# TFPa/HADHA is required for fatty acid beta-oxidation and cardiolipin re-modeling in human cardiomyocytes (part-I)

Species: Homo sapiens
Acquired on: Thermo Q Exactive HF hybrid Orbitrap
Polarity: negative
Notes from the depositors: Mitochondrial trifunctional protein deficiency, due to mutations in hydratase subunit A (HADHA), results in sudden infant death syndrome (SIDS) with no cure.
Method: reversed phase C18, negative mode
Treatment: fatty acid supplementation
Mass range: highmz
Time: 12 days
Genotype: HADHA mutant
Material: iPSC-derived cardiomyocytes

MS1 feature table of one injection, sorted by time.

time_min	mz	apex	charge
8.17	1531.9680	1.2e5	-
8.19	1477.4279	6.2e4	-
8.19	1470.4603	6.0e4	-
8.20	1563.8977	9.4e4	-
8.20	1488.9271	7.2e4	-
8.20	1627.9415	1.7e5	1
8.20	1509.9376	8.0e4	-
8.20	1369.9138	6.4e4	-
8.20	1409.9533	1.8e5	1
8.20	1633.9577	1.6e5	1
8.20	1595.9764	9.9e4	1
8.20	1494.9430	8.1e4	-
8.20	1568.9253	8.0e4	-
8.21	1619.9355	1.5e5	1
8.21	1613.9261	9.1e4	-
8.21	1569.8874	7.3e4	1
8.21	1610.8978	5.6e4	-
8.22	1493.9415	1.9e5	-
8.22	1480.4463	1.5e5	1
8.22	1520.9610	1.4e5	-
8.22	1480.9428	1.2e5	1
8.22	1534.9439	9.3e4	-
8.22	1431.9355	7.5e4	-
8.22	1479.9799	7.4e4	-
8.23	1655.9575	7.2e4	-
8.23	1663.9453	5.6e4	-
8.23	1536.9543	4.8e4	-
8.23	1592.9160	3.9e4	-
8.24	1417.9143	5.2e4	-
8.24	1612.8891	5.0e4	-
8.24	1561.9693	4.1e4	-
8.24	1630.9146	4.0e4	-
8.24	1473.7583	1.8e5	-
8.24	1574.9298	1.1e5	1
8.24	1639.9269	1.1e5	1
8.24	1657.9262	4.2e4	-
8.25	1574.9456	9.3e4	-
8.25	1493.4501	8.8e4	-
8.25	1589.9143	4.8e4	-
8.25	1601.9549	5.6e4	-
8.25	1566.9536	4.7e4	-
8.25	1742.9692	3.0e4	-
8.25	1475.2047	1.7e5	-
8.25	1474.7627	1.6e5	-
8.25	1645.9508	1.4e5	-
8.25	1345.9167	1.0e5	1
8.25	1494.4585	6.1e4	-
8.25	1621.9859	5.8e4	1
8.25	1631.9164	4.9e4	-
8.25	1590.9218	4.1e4	1
8.25	1597.9028	3.5e4	-
8.25	1496.4641	2.7e4	-
8.26	1511.9359	1.5e5	1
8.26	1653.9512	1.4e5	1
8.26	1582.9459	1.3e5	-
8.26	1557.9244	1.3e5	-
8.26	1600.9506	9.5e4	-
8.26	1661.9792	9.3e4	-
8.26	1662.9491	8.2e4	-
8.26	1593.9321	8.0e4	1
8.26	1647.9576	7.8e4	-
8.26	1560.9628	6.7e4	-
8.26	1611.8929	5.9e4	-
8.26	1613.8918	5.4e4	-
8.26	1656.9509	4.6e4	-
8.26	1676.9358	4.5e4	-
8.26	1602.9367	4.5e4	-
8.26	1658.9237	4.4e4	-
8.26	1727.9518	4.3e4	1
8.26	1682.9515	3.4e4	-
8.26	1616.9180	4.1e4	-
8.27	1652.9086	2.5e4	-
8.28	1458.5164	2.7e4	-
8.28	1490.7075	2.6e4	-
8.28	1603.9471	3.0e4	-
8.28	1659.9711	1.8e5	1
8.28	1559.9612	1.7e5	-
8.28	1646.9546	1.2e5	-
8.28	1635.9291	1.1e5	1
8.28	1599.9510	1.1e5	-
8.28	1638.9082	8.1e4	-
8.28	1612.8812	6.0e4	1
8.28	1535.9561	5.7e4	-
8.28	1596.8944	4.4e4	-
8.28	1641.9319	4.3e4	1
8.28	1677.9383	4.3e4	1
8.28	1496.7393	3.9e4	-
8.28	1632.9121	3.9e4	-
8.28	1681.9512	3.8e4	-
8.28	1540.9467	3.8e4	-
8.28	1585.9435	3.5e4	1
8.28	1717.9195	3.3e4	1
8.28	1664.9456	3.2e4	-
8.28	1713.9324	3.1e4	-
8.28	1720.9097	3.0e4	1
8.28	1741.9559	3.0e4	1
8.28	1598.9116	2.8e4	-
8.28	1542.9330	2.8e4	-
8.28	1744.9328	2.7e4	-
8.28	1694.9028	2.7e4	-
8.28	1685.9307	2.6e4	-
8.28	1649.9344	2.5e4	-
8.28	1551.0134	2.4e4	-
8.28	1671.9227	2.4e4	-
8.28	1623.9140	2.2e4	-
8.29	1519.9540	1.8e5	-
8.29	1488.3567	8.7e4	1
8.29	1469.3670	7.5e4	1
8.29	1461.3378	6.2e4	1
8.29	1627.9384	5.4e4	-
8.29	1486.3521	5.3e4	-
8.29	1459.3344	4.6e4	-
8.29	1474.3343	3.5e4	1
8.29	1715.9344	2.9e4	-
8.30	1487.3574	7.1e4	-
8.30	1460.3396	5.6e4	-
8.30	1611.8860	4.2e4	-
8.30	1595.9614	2.3e4	-
8.32	1393.9142	1.3e5	1
8.32	1609.9050	3.1e4	1
8.32	1541.9429	2.7e4	-
8.32	1448.7572	2.2e4	-
8.32	1480.8982	2.1e4	-
8.34	1485.9248	2.4e4	-
8.34	1687.9805	2.2e4	-
8.34	1709.9495	2.2e4	1
8.34	1685.9884	4.8e4	-
8.34	1608.9639	4.7e4	-
8.34	1585.9698	4.6e4	1
8.34	1294.8685	2.1e4	1
8.34	1477.8897	7.5e4	1
8.34	1442.9178	6.0e4	-
8.34	1544.9646	5.9e4	-
8.34	1500.1716	2.7e4	1
8.34	1688.9606	2.7e4	1
8.34	1701.9439	2.2e4	1
8.35	1584.9579	7.3e4	-
8.35	1482.9242	4.2e4	-
8.35	1591.9660	2.6e4	-
8.35	1683.9354	2.3e4	-
8.36	1603.9855	1.6e5	1
8.36	1606.9597	1.2e5	1
8.36	1597.9682	1.0e5	-
8.36	1583.9426	8.1e4	-
8.36	1589.9663	5.6e4	1
8.36	1686.9967	4.3e4	-
8.36	1681.9698	4.2e4	-
8.36	1625.9640	3.5e4	1
8.36	1499.7713	3.2e4	-
8.36	1719.9179	2.5e4	-
8.36	1611.8767	2.3e4	-
8.36	1462.9900	1.3e5	1
8.36	1543.9593	6.5e4	-
8.36	1441.9123	5.1e4	-
8.36	1488.9212	4.6e4	-
8.37	1661.9621	6.2e4	-
8.37	1483.9544	5.8e4	1
8.37	1665.9329	4.4e4	1
8.37	1398.1498	2.8e4	-
8.37	1671.9668	2.8e4	1
8.37	1598.9739	6.2e4	-
8.37	1474.1521	4.8e4	1
8.37	1735.9443	3.0e4	-
8.37	1675.9402	2.9e4	-
8.37	1621.9827	2.8e4	-
8.37	1694.9188	2.1e4	-
8.37	1624.9233	2.1e4	-
8.38	1647.9607	3.7e4	-
8.38	1430.9785	2.5e4	-
8.38	1493.4510	2.5e4	-
8.38	1505.0130	6.8e4	-
8.38	1679.9691	6.0e4	1
8.38	1645.9535	5.1e4	-
8.38	1336.3442	5.1e4	-
8.38	1627.9304	4.6e4	-
8.38	1686.9799	4.4e4	-
8.38	1678.9325	3.6e4	-
8.38	1562.8702	3.0e4	-
8.38	1668.9182	2.4e4	-
8.38	1632.9328	2.4e4	-
8.38	1725.8922	2.1e4	-
8.39	1560.9636	4.3e4	-
8.39	1485.9419	3.8e4	1
8.39	1629.9115	2.8e4	-
8.40	1513.9331	1.8e5	1
8.40	1467.9280	1.6e5	-
8.40	1571.9532	1.6e5	1
8.40	1563.9543	1.2e5	-
8.40	1609.9591	1.1e5	1
8.40	1559.9615	8.8e4	-
8.40	1511.9377	8.1e4	1
8.40	1595.9364	8.1e4	1
8.40	1549.9207	6.1e4	-
8.40	1589.9086	5.1e4	-
8.40	1543.9382	4.7e4	-
8.40	1337.3427	4.7e4	1
8.40	1485.9629	4.6e4	-
8.40	1585.9012	4.6e4	1
8.40	1677.9351	4.1e4	-
8.40	1409.9494	3.0e4	-
8.40	1728.9546	2.6e4	-
8.40	1617.9198	2.5e4	1
8.41	1508.9391	1.3e5	1
8.41	1603.9547	9.8e4	-
8.41	1479.9898	6.7e4	-
8.41	1468.4483	6.5e4	-
8.41	1625.9270	3.8e4	1
8.41	1379.9925	3.2e4	-
8.41	1544.9387	4.8e4	-
8.41	1516.9447	2.8e4	-
8.42	1604.9579	8.2e4	-
8.42	1462.9132	4.6e4	-
8.42	1350.3601	3.8e4	1
8.42	1335.3448	3.4e4	-
8.42	1480.9539	3.2e4	2
8.42	1424.1730	1.5e5	1
8.42	1423.7572	1.2e5	-
8.42	1507.9173	7.1e4	-
8.42	1612.9226	6.2e4	-
8.42	1637.9617	6.1e4	-
8.42	1598.9853	5.6e4	-
8.42	1574.9078	5.3e4	-
8.42	1443.4393	5.1e4	-
8.42	1588.8897	5.1e4	-
8.42	1458.9582	5.1e4	-
8.42	1614.9130	4.4e4	1
8.42	1591.9136	3.9e4	-
8.42	1515.9398	7.5e4	-
8.43	1575.9383	7.2e4	1
8.43	1524.8988	6.1e4	1
8.43	1456.4521	1.2e5	-
8.43	1613.9281	6.4e4	-
8.43	1638.9389	5.8e4	-
8.43	1408.9415	5.0e4	-
8.44	1558.9517	1.3e5	-
8.44	1630.9545	1.2e5	1
8.44	1615.9437	8.8e4	1
8.45	1569.9353	8.8e4	-
8.45	1461.9689	1.8e5	-
8.45	1629.9441	1.5e5	-
8.45	1451.7091	1.2e5	-
8.45	1635.9617	1.1e5	1
8.45	1621.9557	1.1e5	-
8.45	1434.9675	9.1e4	-
8.46	1532.9684	1.8e5	-
8.46	1452.7772	1.3e5	-
8.46	1436.9611	8.1e4	-
8.47	1461.4747	1.6e5	-
8.47	1450.3166	1.5e5	1
8.47	1478.4369	1.1e5	-
8.47	1565.9339	9.8e4	-
8.47	1407.9280	8.8e4	-
8.47	1393.9087	7.8e4	-
8.47	1570.9438	9.4e4	-
8.47	1533.9692	1.2e5	-
8.48	1472.4653	8.9e4	-
8.50	1434.9621	1.2e5	-
8.51	1406.9157	6.7e4	-
8.51	1541.9512	1.4e5	-
8.51	1481.9668	8.9e4	2
8.52	1435.9663	1.6e5	-
8.52	1621.9649	1.5e5	-
8.52	1483.4576	1.4e5	-
8.52	1483.9639	8.9e4	-
8.52	1474.4719	7.7e4	-
8.54	1482.9597	1.8e5	-
8.54	1491.9500	5.9e4	-
8.54	1490.9475	2.6e4	-
8.54	1495.4726	1.2e5	2
8.54	1616.9250	6.2e4	-
8.55	1412.9708	1.7e5	1
8.55	1622.9571	1.3e5	-
8.55	1635.9638	1.3e5	1
8.55	1576.9351	1.1e5	1
8.55	1536.9555	1.1e5	-
8.55	1476.2786	8.4e4	-
8.55	1475.7135	7.2e4	1
8.55	1597.9829	6.9e4	1
8.55	1631.9598	6.7e4	-
8.55	1516.9567	5.3e4	-
8.55	1492.4517	2.7e4	-
8.55	1475.4692	3.3e4	-
8.56	1533.9328	8.0e4	-
8.56	1550.9222	7.2e4	-
8.56	1613.9275	5.0e4	-
8.56	1538.9652	4.4e4	-
8.56	1222.9104	2.9e4	1
8.57	1593.9387	3.9e4	-
8.57	1651.9313	2.8e4	-
8.57	1644.9460	2.5e4	-
8.57	1697.9169	2.4e4	-
8.57	1371.9317	5.8e4	1
8.57	1633.9371	5.0e4	-
8.57	1650.9766	2.7e4	-
8.58	1661.9875	1.8e5	1
8.58	1411.9664	1.8e5	-
8.58	1513.9473	1.4e5	1
8.58	1655.9680	1.2e5	1
8.58	1647.9670	1.2e5	1
8.58	1576.9548	1.0e5	-
8.58	1601.9661	9.9e4	1
8.58	1637.9444	9.4e4	1
8.58	1664.9652	9.0e4	-
8.58	1478.2237	8.4e4	-
8.58	1537.9716	7.9e4	-
8.58	1641.9360	7.5e4	-
8.58	1578.9375	7.1e4	-
8.58	1549.9273	6.9e4	-
8.58	1624.0071	6.5e4	1
8.58	1614.9007	6.2e4	1
8.58	1419.9292	5.6e4	-
8.58	1677.9511	5.0e4	1
8.58	1478.1795	4.6e4	-
8.58	1591.9381	4.4e4	1
8.58	1611.9277	4.3e4	-
8.58	1631.9289	4.3e4	-
8.58	1572.9030	4.2e4	-
8.58	1659.9439	4.2e4	-
8.58	1683.9647	4.1e4	1
8.58	1715.9468	3.8e4	-
8.58	1598.9136	3.8e4	-
8.58	1552.0251	3.3e4	-
8.58	1595.9494	6.0e4	1
8.58	1666.9539	3.9e4	-
8.58	1587.9557	3.1e4	-
8.59	1716.9469	2.3e4	-
8.60	1553.0350	3.1e4	-
8.60	1669.9456	2.9e4	-
8.60	1597.9094	2.3e4	-
8.60	1414.9784	2.2e4	-
8.60	1588.9651	2.1e4	-
8.60	1634.9457	3.7e4	-
8.60	1632.9320	3.4e4	-
8.60	1697.9248	2.9e4	-
8.60	1721.9317	2.8e4	-
8.61	1487.9266	2.4e4	-
8.61	1738.9786	2.4e4	-
8.61	1321.9203	2.3e4	1
8.61	1745.9433	2.2e4	-
8.62	1665.9631	5.9e4	-
8.62	1719.9412	2.9e4	-
8.62	1349.9385	2.8e4	-
8.62	1670.9540	2.6e4	-
8.62	1651.9433	2.6e4	-
8.62	1759.9532	2.1e4	-
8.62	1663.9859	7.5e4	-
8.62	1640.9264	7.5e4	-
8.62	1347.9333	6.7e4	-
8.62	1617.9272	4.3e4	1
8.62	1568.9771	4.0e4	-
8.62	1604.9458	3.8e4	-
8.62	1643.9378	3.8e4	1
8.62	1660.9405	3.2e4	-
8.62	1729.9713	3.1e4	1
8.62	1668.9473	3.0e4	-
8.62	1743.9817	2.8e4	1
8.62	1685.9604	2.8e4	1
8.62	1488.9950	2.7e4	-
8.62	1611.9201	2.7e4	-
8.62	1517.9340	2.6e4	-
8.62	1594.9401	2.3e4	-
8.62	1696.9213	2.2e4	-
8.62	1746.9559	2.2e4	1
8.62	1741.9432	2.2e4	-
8.63	1548.9801	5.8e4	-
8.63	1546.3808	5.6e4	-
8.63	1613.8937	5.2e4	-
8.63	1563.9816	4.2e4	1
8.63	1543.3807	3.8e4	1
8.63	1591.9685	3.4e4	-
8.63	1722.9241	2.4e4	-
8.63	1704.9603	2.4e4	-
8.63	1653.9254	2.2e4	1
8.63	1737.9623	2.2e4	-
8.63	1724.9378	2.1e4	-
8.63	1681.9662	3.1e4	-
8.63	1599.9025	2.1e4	-
8.64	1535.3546	6.1e4	-
8.65	1564.3716	4.0e4	1
8.65	1534.3552	3.7e4	-
8.65	1560.3726	4.1e4	1
8.65	1547.3835	3.5e4	-
8.65	1666.9330	3.4e4	-
8.65	1407.9717	1.7e5	1
8.65	1536.3544	5.5e4	1
8.65	1348.9357	5.5e4	-
8.65	1429.9534	4.6e4	-
8.65	1544.9451	2.1e4	-
8.66	1395.9301	1.2e5	1
8.66	1591.9891	6.5e4	-
8.66	1563.3719	6.0e4	-
8.66	1545.3840	5.4e4	-
8.66	1610.9824	5.1e4	-
8.66	1668.9595	3.9e4	-
8.66	1430.9560	3.9e4	-
8.66	1674.9943	3.4e4	1
8.66	1657.9610	2.9e4	-
8.66	1533.3540	2.8e4	-
8.66	1588.9868	2.1e4	-
8.66	1607.9995	1.2e5	-
